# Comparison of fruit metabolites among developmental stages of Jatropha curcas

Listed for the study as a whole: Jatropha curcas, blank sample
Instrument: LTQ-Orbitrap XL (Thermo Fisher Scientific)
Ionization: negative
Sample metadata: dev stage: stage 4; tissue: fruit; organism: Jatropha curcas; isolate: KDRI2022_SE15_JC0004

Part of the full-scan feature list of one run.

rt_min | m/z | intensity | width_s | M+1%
0.33 | 162.953 | 1.7e6 | 27 | -
0.42 | 160.956 | 2.6e6 | 16 | -
0.68 | 160.956 | 2.3e6 | 7 | -
0.83 | 162.953 | 1.7e6 | 235 | -
1.09 | 160.956 | 2.4e6 | 34 | -
1.68 | 160.956 | 2.3e6 | 9 | -
1.83 | 160.956 | 2.3e6 | 39 | -
2.60 | 160.956 | 2.2e6 | 37 | -
3.42 | 160.956 | 2.1e6 | 50 | -
3.66 | 220.959 | 4.8e6 | 195 | -
4.13 | 160.956 | 2.2e6 | 51 | -
4.16 | 264.967 | 1.1e6 | 184 | -
4.66 | 158.978 | 4.4e6 | 5 | -
4.69 | 462.081 | 1.5e6 | 12 | 16
4.72 | 576.061 | 1.2e6 | 25 | 31
4.75 | 158.978 | 9.0e6 | 7 | -
4.86 | 158.978 | 9.8e6 | 17 | 3
4.86 | 386.938 | 8.0e6 | 20 | 35
4.86 | 586.904 | 1.2e6 | 16 | -
4.86 | 588.901 | 7.9e5 | 16 | 57
4.88 | 272.958 | 1.7e7 | 20 | 25
4.88 | 500.918 | 4.9e6 | 16 | 52
4.88 | 472.924 | 1.4e6 | 18 | 42
4.88 | 130.983 | 1.2e6 | 23 | 11
4.88 | 159.979 | 1.2e6 | 25 | -
4.88 | 503.917 | 8.9e5 | 16 | -
4.91 | 614.899 | 8.5e5 | 16 | -
5.05 | 462.081 | 1.6e6 | 14 | 13
5.05 | 332.942 | 8.0e5 | 14 | 8
5.14 | 394.107 | 1.4e6 | 19 | 18
5.14 | 875.324 | 9.2e5 | 18 | 35
5.17 | 348.101 | 6.3e6 | 19 | 16
5.17 | 218.962 | 5.5e6 | 19 | 8
5.20 | 697.210 | 8.7e5 | 16 | 33
5.23 | 160.956 | 1.6e6 | 19 | 5
5.23 | 207.059 | 1.2e6 | 18 | 9
5.23 | 568.070 | 9.4e5 | 14 | 24
5.26 | 338.988 | 8.4e6 | 7 | 5
5.29 | 128.959 | 5.0e6 | 5 | -
5.29 | 376.944 | 1.3e6 | 7 | -
5.29 | 432.062 | 9.8e5 | 9 | 14
5.34 | 128.959 | 8.6e6 | 7 | -
5.37 | 180.921 | 6.6e6 | 7 | -
5.37 | 264.882 | 3.4e6 | 7 | -
5.37 | 302.838 | 3.0e6 | 7 | -
5.37 | 386.799 | 2.2e6 | 7 | -
5.37 | 354.800 | 1.3e6 | 7 | -
5.40 | 470.760 | 1.5e6 | 9 | -
5.40 | 638.683 | 1.0e6 | 9 | -
5.40 | 554.722 | 9.9e5 | 9 | -
5.46 | 112.986 | 1.8e6 | 21 | -
5.46 | 280.908 | 1.7e6 | 12 | -
5.46 | 448.830 | 1.5e6 | 12 | 7
5.46 | 616.753 | 1.1e6 | 10 | 7
5.46 | 784.675 | 7.9e5 | 10 | 18
5.49 | 548.765 | 4.2e6 | 12 | 7
5.49 | 632.726 | 3.3e6 | 10 | 6
5.49 | 716.688 | 2.6e6 | 10 | 18
5.49 | 364.869 | 1.8e6 | 12 | -
5.49 | 800.649 | 1.7e6 | 10 | 29
5.49 | 884.610 | 1.4e6 | 10 | 24
5.49 | 532.791 | 1.3e6 | 10 | 7
5.49 | 196.947 | 1.1e6 | 14 | -
5.49 | 700.714 | 9.1e5 | 10 | 19
5.49 | 968.571 | 9.0e5 | 10 | 31
5.52 | 296.882 | 1.1e7 | 17 | 4
5.52 | 212.921 | 1.0e7 | 21 | 3
5.52 | 380.843 | 8.2e6 | 16 | 5
5.52 | 464.804 | 5.7e6 | 12 | 6
5.52 | 130.958 | 2.0e6 | 21 | -
5.52 | 565.047 | 1.2e6 | 7 | -
5.52 | 259.022 | 1.0e6 | 9 | -
5.55 | 180.931 | 1.7e6 | 5 | -
5.58 | 722.654 | 1.2e6 | 9 | -
5.58 | 806.615 | 7.8e5 | 9 | -
5.60 | 180.931 | 8.9e6 | 5 | -
5.60 | 264.892 | 6.7e6 | 7 | 2
5.60 | 348.853 | 5.6e6 | 7 | 3
5.60 | 432.814 | 3.7e6 | 7 | -
5.60 | 400.824 | 2.4e6 | 7 | -
5.60 | 316.863 | 2.3e6 | 7 | -
5.60 | 142.975 | 2.1e6 | 7 | -
5.60 | 516.775 | 1.9e6 | 7 | -
5.60 | 484.786 | 1.8e6 | 7 | -
5.60 | 600.737 | 1.1e6 | 9 | -
5.60 | 568.747 | 1.0e6 | 7 | -
5.60 | 638.692 | 9.9e5 | 9 | -
5.60 | 434.812 | 9.1e5 | 7 | -
5.60 | 554.731 | 7.9e5 | 9 | -
5.63 | 128.959 | 2.7e7 | 14 | -
5.66 | 286.853 | 2.7e6 | 7 | -
5.66 | 370.814 | 2.1e6 | 7 | -
5.66 | 454.775 | 1.5e6 | 7 | -
5.66 | 456.773 | 9.0e5 | 5 | -
5.69 | 118.931 | 5.4e6 | 7 | -
5.69 | 172.949 | 4.3e6 | 7 | -
5.69 | 202.892 | 2.4e6 | 7 | -
5.69 | 256.910 | 2.2e6 | 7 | -
5.69 | 340.872 | 2.0e6 | 5 | -
5.69 | 120.928 | 1.6e6 | 7 | -
5.69 | 330.843 | 9.4e5 | 7 | -
5.69 | 368.799 | 8.3e5 | 5 | -
5.72 | 246.881 | 1.2e6 | 7 | -
5.75 | 108.902 | 2.1e6 | 7 | -
5.75 | 364.804 | 1.2e6 | 5 | -
5.75 | 110.899 | 1.2e6 | 9 | -
5.75 | 236.853 | 1.0e6 | 7 | -
5.75 | 366.801 | 8.8e5 | 5 | -
5.75 | 312.782 | 8.0e5 | 7 | -
5.78 | 162.920 | 4.2e6 | 9 | 2
5.78 | 126.944 | 1.9e6 | 5 | -
5.78 | 290.871 | 1.7e6 | 7 | -
5.78 | 418.822 | 1.6e6 | 7 | -
5.78 | 288.965 | 1.4e6 | 7 | -
5.78 | 416.916 | 9.0e5 | 7 | -
5.78 | 546.773 | 8.5e5 | 7 | -
5.81 | 344.890 | 7.7e6 | 9 | 5
5.81 | 472.840 | 6.5e6 | 7 | 8
5.81 | 600.791 | 3.1e6 | 7 | 11
5.81 | 728.742 | 2.2e6 | 7 | 12
5.81 | 132.030 | 1.5e6 | 13 | -
5.84 | 216.939 | 1.7e7 | 10 | 4
5.84 | 224.920 | 9.0e5 | 12 | -
5.84 | 480.822 | 7.6e5 | 9 | -
5.86 | 186.965 | 9.9e6 | 9 | 2
5.86 | 178.983 | 3.8e6 | 10 | 3
5.86 | 442.866 | 1.4e6 | 9 | -
5.86 | 314.915 | 1.2e6 | 9 | -
5.89 | 362.048 | 1.6e6 | 5 | -
5.89 | 336.981 | 1.4e6 | 7 | -
5.89 | 359.082 | 1.1e6 | 7 | -
5.92 | 195.051 | 4.1e6 | 5 | -
5.92 | 272.053 | 1.8e6 | 7 | -
5.92 | 329.072 | 7.9e5 | 8 | -
5.95 | 209.030 | 1.3e7 | 10 | 7
5.95 | 282.082 | 1.0e6 | 6 | 6
5.95 | 398.098 | 8.7e5 | 6 | 10
5.97 | 215.033 | 4.2e7 | 11 | 7
5.97 | 146.046 | 4.9e6 | 6 | 5
5.97 | 277.033 | 4.5e6 | 17 | 5
5.97 | 179.056 | 4.2e6 | 5 | -
5.97 | 228.064 | 9.7e5 | 8 | -
6.00 | 165.040 | 8.0e6 | 5 | -
6.00 | 326.109 | 2.8e6 | 9 | 11
6.00 | 395.096 | 2.6e6 | 9 | 11
6.03 | 195.051 | 3.3e7 | 12 | 0
6.03 | 196.054 | 2.2e6 | 12 | 19
6.03 | 238.093 | 1.4e6 | 9 | 8
6.05 | 375.114 | 5.3e6 | 17 | 10
6.05 | 146.046 | 4.9e6 | 8 | 5
6.08 | 269.051 | 4.7e7 | 19 | 9
6.08 | 405.124 | 1.7e6 | 14 | 12
6.10 | 225.061 | 4.2e7 | 21 | 8
6.10 | 165.040 | 2.6e7 | 8 | -
6.10 | 101.024 | 1.4e6 | 19 | 4
6.13 | 239.077 | 4.1e6 | 10 | 8
6.13 | 528.165 | 3.0e6 | 16 | 18
6.13 | 172.949 | 1.1e6 | 13 | -
6.13 | 119.035 | 9.6e5 | 19 | -
6.13 | 505.140 | 7.7e5 | 9 | 19
6.15 | 237.061 | 6.4e6 | 16 | 8
6.15 | 161.046 | 2.0e6 | 24 | 6
6.15 | 299.062 | 1.6e6 | 19 | 8
6.15 | 113.024 | 8.0e5 | 21 | -
6.15 | 193.035 | 7.8e5 | 14 | 4
6.18 | 179.056 | 1.7e7 | 21 | 6
6.18 | 417.124 | 6.5e6 | 13 | 12
6.18 | 143.035 | 7.8e5 | 19 | 4
6.21 | 165.040 | 4.1e7 | 10 | 6
6.21 | 345.103 | 1.9e7 | 11 | 11
6.24 | 382.135 | 1.0e7 | 8 | 13
6.24 | 202.072 | 9.1e6 | 10 | 7
6.24 | 331.088 | 2.9e6 | 7 | 8
6.24 | 207.051 | 2.9e6 | 38 | 6
6.24 | 255.035 | 1.7e6 | 10 | 8
6.24 | 579.177 | 1.4e6 | 16 | 20
6.24 | 403.109 | 1.1e6 | 8 | 13
6.24 | 439.085 | 8.1e5 | 18 | -
6.24 | 412.146 | 8.1e5 | 8 | 14
6.27 | 223.046 | 1.7e7 | 10 | 7
6.27 | 544.187 | 5.1e6 | 12 | 19
6.27 | 242.051 | 1.1e6 | 8 | 5
6.27 | 129.019 | 8.9e5 | 13 | -
6.27 | 405.151 | 8.7e5 | 7 | -
6.27 | 399.025 | 7.9e5 | 15 | 19
6.27 | 197.067 | 7.5e5 | 13 | -
6.29 | 135.030 | 4.8e6 | 7 | -
6.32 | 459.135 | 2.2e6 | 8 | 15
6.35 | 315.093 | 4.0e6 | 8 | 9
6.35 | 507.156 | 3.8e6 | 15 | 14
6.35 | 801.250 | 1.9e6 | 6 | 25
6.35 | 565.161 | 1.5e6 | 8 | 21
6.35 | 225.025 | 1.0e6 | 8 | 6
6.35 | 221.030 | 1.0e6 | 11 | 6
6.37 | 135.030 | 1.4e7 | 10 | 4
6.37 | 773.219 | 3.2e6 | 8 | 26
6.37 | 271.067 | 1.2e6 | 6 | -
6.37 | 563.145 | 9.7e5 | 10 | 16
6.40 | 477.145 | 2.9e7 | 12 | 17
6.40 | 819.261 | 3.5e6 | 7 | 28
6.40 | 719.201 | 3.0e6 | 20 | 25
6.40 | 609.187 | 1.5e6 | 12 | 22
6.40 | 1241.394 | 1.4e6 | 13 | 102
6.40 | 1070.336 | 1.3e6 | 17 | 81
6.43 | 1412.451 | 9.6e5 | 13 | 130
6.46 | 431.103 | 1.7e7 | 22 | 14
6.48 | 387.114 | 5.0e7 | 17 | 14
6.48 | 729.229 | 4.9e7 | 15 | 28
6.48 | 341.108 | 1.0e7 | 15 | 13
6.48 | 683.224 | 8.9e6 | 13 | 21
6.48 | 377.085 | 2.8e6 | 23 | 12
6.48 | 561.077 | 1.9e6 | 17 | 18
6.48 | 1367.455 | 1.1e6 | 13 | 63
6.51 | 1025.340 | 3.3e6 | 13 | 37
6.51 | 1071.345 | 3.2e6 | 13 | 35
6.54 | 533.135 | 2.1e6 | 10 | 21
6.57 | 578.193 | 1.7e6 | 10 | 22
6.57 | 191.020 | 1.4e6 | 10 | 6
6.59 | 1032.333 | 7.7e5 | 10 | 43
6.62 | 359.119 | 2.8e6 | 8 | 11
6.62 | 701.234 | 2.0e6 | 8 | 23
6.62 | 690.217 | 2.0e6 | 14 | 29
6.62 | 768.137 | 1.6e6 | 10 | 23
6.65 | 533.171 | 7.3e6 | 9 | 17
6.65 | 426.021 | 3.0e6 | 14 | 9
6.65 | 403.108 | 1.4e6 | 15 | 12
6.65 | 505.176 | 1.2e6 | 7 | 22
6.65 | 549.166 | 9.6e5 | 9 | 21
6.65 | 281.051 | 9.0e5 | 9 | -
6.68 | 191.056 | 8.3e6 | 10 | 6
6.68 | 447.134 | 3.3e6 | 9 | 14
6.68 | 415.108 | 2.0e6 | 9 | 12
6.68 | 371.119 | 1.1e6 | 9 | 11
6.68 | 383.119 | 1.1e6 | 7 | 13
6.71 | 105.019 | 2.8e6 | 10 | 3
6.71 | 521.171 | 2.0e6 | 10 | 22
6.71 | 486.145 | 8.0e5 | 9 | 18
6.74 | 179.056 | 1.5e7 | 10 | -
6.74 | 753.229 | 1.2e6 | 10 | 31
6.74 | 329.072 | 1.1e6 | 10 | 9
6.77 | 524.161 | 1.6e6 | 9 | 20
6.79 | 182.046 | 5.3e6 | 7 | 7
6.79 | 226.035 | 1.3e6 | 10 | 8
6.82 | 269.051 | 2.4e6 | 19 | 8
6.82 | 251.040 | 2.1e6 | 17 | 8
6.82 | 173.009 | 1.9e6 | 17 | 4
6.82 | 313.041 | 1.8e6 | 19 | 9
6.82 | 572.154 | 1.2e6 | 14 | 25
6.82 | 742.066 | 7.8e5 | 11 | 24
6.85 | 149.045 | 4.0e6 | 9 | -
6.85 | 223.046 | 3.1e6 | 16 | 6
6.85 | 218.962 | 2.9e6 | 36 | 7
6.85 | 373.098 | 1.4e6 | 11 | 11
6.85 | 205.035 | 1.3e6 | 17 | 7
6.88 | 348.102 | 1.7e6 | 22 | 15
6.88 | 236.023 | 1.1e6 | 9 | -
6.88 | 471.134 | 1.0e6 | 12 | 18
6.88 | 129.019 | 7.9e5 | 24 | 5
6.91 | 433.119 | 1.5e6 | 7 | 14
6.91 | 885.270 | 1.4e6 | 9 | 28
6.94 | 209.066 | 1.5e7 | 9 | 7
6.94 | 899.249 | 2.2e6 | 8 | 33
6.94 | 419.139 | 2.0e6 | 7 | 12
6.94 | 551.181 | 1.4e6 | 9 | 19
6.97 | 389.129 | 2.3e6 | 8 | 12
6.97 | 401.093 | 9.9e5 | 10 | 14
7.00 | 179.056 | 2.1e7 | 8 | 6
7.00 | 149.045 | 1.4e7 | 10 | 6
7.00 | 359.118 | 3.5e6 | 8 | 10
7.00 | 329.108 | 2.8e6 | 7 | 7
7.00 | 521.171 | 1.5e6 | 8 | 20
7.00 | 220.046 | 8.3e5 | 7 | -
7.00 | 397.074 | 7.6e5 | 7 | -
7.02 | 341.072 | 4.6e6 | 7 | -
7.02 | 371.082 | 4.0e6 | 7 | 11
7.02 | 491.160 | 1.5e6 | 8 | 18
7.02 | 299.098 | 1.5e6 | 5 | -
7.02 | 281.014 | 1.0e6 | 7 | -
7.05 | 144.030 | 2.5e6 | 7 | -
7.05 | 336.056 | 1.8e6 | 5 | -
7.05 | 237.025 | 1.5e6 | 7 | -
7.05 | 323.028 | 1.2e6 | 7 | -
7.05 | 115.003 | 8.1e5 | 7 | -
7.08 | 325.041 | 4.2e6 | 6 | -
7.08 | 607.171 | 3.6e6 | 5 | 18
7.08 | 473.150 | 3.4e6 | 6 | 17
7.08 | 643.171 | 2.4e6 | 6 | 24
7.08 | 191.019 | 2.2e6 | 5 | 18
7.08 | 579.177 | 1.1e6 | 10 | -
7.08 | 445.119 | 7.9e5 | 6 | 13
7.11 | 337.077 | 2.3e6 | 8 | 11
7.11 | 777.193 | 1.7e6 | 8 | -
7.11 | 455.103 | 1.5e6 | 8 | 13
7.13 | 133.014 | 1.5e8 | 16 | 4
7.13 | 653.032 | 9.9e5 | 8 | -
7.16 | 267.035 | 1.2e7 | 14 | 8
7.21 | 115.004 | 1.2e7 | 14 | -
7.29 | 475.129 | 1.4e6 | 47 | 16
7.38 | 188.056 | 1.1e6 | 12 | 5
7.40 | 518.113 | 8.2e5 | 32 | -
7.43 | 133.014 | 5.6e7 | 8 | -
7.43 | 173.009 | 1.5e6 | 17 | -
7.43 | 145.014 | 1.4e6 | 15 | 4
7.51 | 133.014 | 5.4e7 | 10 | -
7.51 | 207.050 | 1.6e6 | 102 | -
7.71 | 115.003 | 5.3e6 | 12 | -
7.71 | 963.339 | 9.0e5 | 55 | 45
7.80 | 133.014 | 6.7e7 | 8 | 0
7.80 | 304.991 | 4.8e6 | 53 | -
7.85 | 133.014 | 6.7e7 | 5 | 0
7.85 | 115.004 | 6.1e6 | 13 | -
7.91 | 133.014 | 6.1e7 | 14 | 5
8.19 | 133.014 | 1.2e7 | 12 | -
8.22 | 203.019 | 5.0e6 | 24 | 7
8.34 | 179.056 | 2.6e6 | 54 | -
8.46 | 191.019 | 3.7e6 | 9 | -
8.49 | 160.956 | 1.4e6 | 47 | -
8.52 | 348.101 | 4.4e6 | 37 | 15
8.52 | 162.953 | 8.6e5 | 50 | -
8.52 | 394.107 | 8.6e5 | 38 | 20
8.52 | 207.059 | 7.9e5 | 35 | -
8.57 | 191.019 | 8.7e6 | 7 | -
8.60 | 133.050 | 1.2e6 | 16 | 3
8.69 | 111.009 | 3.9e6 | 9 | -
8.77 | 421.001 | 3.2e6 | 38 | -
8.77 | 1021.344 | 1.2e6 | 42 | -
8.80 | 111.009 | 7.0e6 | 7 | -
8.86 | 613.027 | 1.7e6 | 30 | 19
8.88 | 111.009 | 8.5e6 | 10 | 4
8.91 | 191.019 | 9.3e7 | 27 | 7
8.91 | 383.045 | 1.1e7 | 23 | 12
8.91 | 129.019 | 1.9e6 | 27 | 5
8.94 | 111.009 | 8.5e6 | 15 | 4
9.27 | 133.014 | 2.0e6 | 42 | -
9.30 | 225.061 | 6.1e6 | 187 | -
9.47 | 348.101 | 4.7e6 | 27 | -
9.47 | 394.107 | 8.3e5 | 27 | 20
9.53 | 207.059 | 8.1e5 | 24 | 12
9.56 | 337.077 | 1.3e6 | 7 | -
9.56 | 162.953 | 9.8e5 | 33 | -
9.56 | 349.105 | 7.8e5 | 24 | -
9.62 | 133.050 | 2.3e6 | 5 | -
9.62 | 134.047 | 1.2e6 | 7 | -
9.65 | 854.126 | 9.3e5 | 7 | -
9.67 | 129.019 | 2.0e6 | 13 | 5
9.70 | 191.019 | 9.3e7 | 12 | 0
9.70 | 111.009 | 9.3e6 | 8 | 4
9.70 | 192.022 | 6.1e6 | 12 | 21
9.70 | 173.009 | 8.2e5 | 12 | 6
9.73 | 383.045 | 1.2e7 | 10 | 11
9.73 | 191.023 | 8.0e5 | 10 | 18
9.73 | 191.016 | 7.8e5 | 10 | -
9.76 | 613.027 | 9.6e5 | 13 | 23
9.78 | 421.001 | 2.0e6 | 15 | 11
9.78 | 1021.344 | 1.1e6 | 17 | 48
9.96 | 160.061 | 9.7e5 | 18 | -
10.10 | 128.035 | 4.1e6 | 18 | 5
10.10 | 133.014 | 1.8e6 | 113 | 4
10.16 | 179.056 | 2.2e6 | 176 | -
10.19 | 133.050 | 1.1e6 | 23 | 6
10.25 | 384.092 | 2.0e6 | 12 | 16
10.43 | 204.087 | 8.1e5 | 12 | 10
10.54 | 207.059 | 1.1e6 | 48 | -
10.72 | 160.956 | 1.9e6 | 143 | -
11.31 | 421.134 | 8.2e5 | 11 | 16
11.46 | 394.107 | 1.4e6 | 175 | -
11.46 | 326.012 | 8.7e5 | 11 | 20
11.64 | 243.062 | 9.8e5 | 9 | 11
11.67 | 289.067 | 2.1e6 | 9 | 8
11.67 | 117.019 | 1.4e6 | 5 | -
11.73 | 264.967 | 1.0e6 | 89 | 9
11.73 | 323.097 | 9.0e5 | 11 | 13
11.78 | 117.019 | 5.9e6 | 9 | -
11.84 | 466.127 | 9.7e5 | 12 | 24
11.93 | 325.113 | 1.3e6 | 11 | 12
12.14 | 115.004 | 2.7e6 | 5 | -
12.17 | 850.239 | 1.6e6 | 21 | 65
12.20 | 685.181 | 3.6e6 | 27 | 25
12.20 | 464.112 | 1.3e6 | 20 | -
12.23 | 174.077 | 2.8e6 | 7 | 5
12.23 | 133.050 | 2.7e6 | 9 | 4
12.23 | 515.160 | 1.6e6 | 7 | -
12.23 | 924.257 | 1.2e6 | 11 | 75
12.32 | 493.118 | 9.0e5 | 9 | 17
12.35 | 323.098 | 9.8e5 | 18 | 12
12.38 | 573.075 | 2.0e6 | 7 | 17
12.41 | 312.094 | 1.5e6 | 7 | 9
12.44 | 297.118 | 6.7e6 | 9 | 12
12.44 | 295.103 | 1.1e6 | 11 | 9
12.44 | 600.221 | 8.3e5 | 11 | 26
12.52 | 161.045 | 5.5e6 | 12 | 7
12.58 | 161.045 | 6.3e6 | 15 | 6
12.58 | 222.040 | 1.4e6 | 14 | -
12.58 | 309.118 | 8.6e5 | 15 | 13
12.61 | 457.155 | 4.1e6 | 14 | 15
12.61 | 493.118 | 2.9e6 | 13 | 17
12.61 | 789.228 | 9.8e5 | 7 | 28
12.72 | 331.066 | 3.1e7 | 13 | 15
12.72 | 663.139 | 8.9e6 | 8 | 23
12.72 | 680.175 | 2.6e6 | 15 | 30
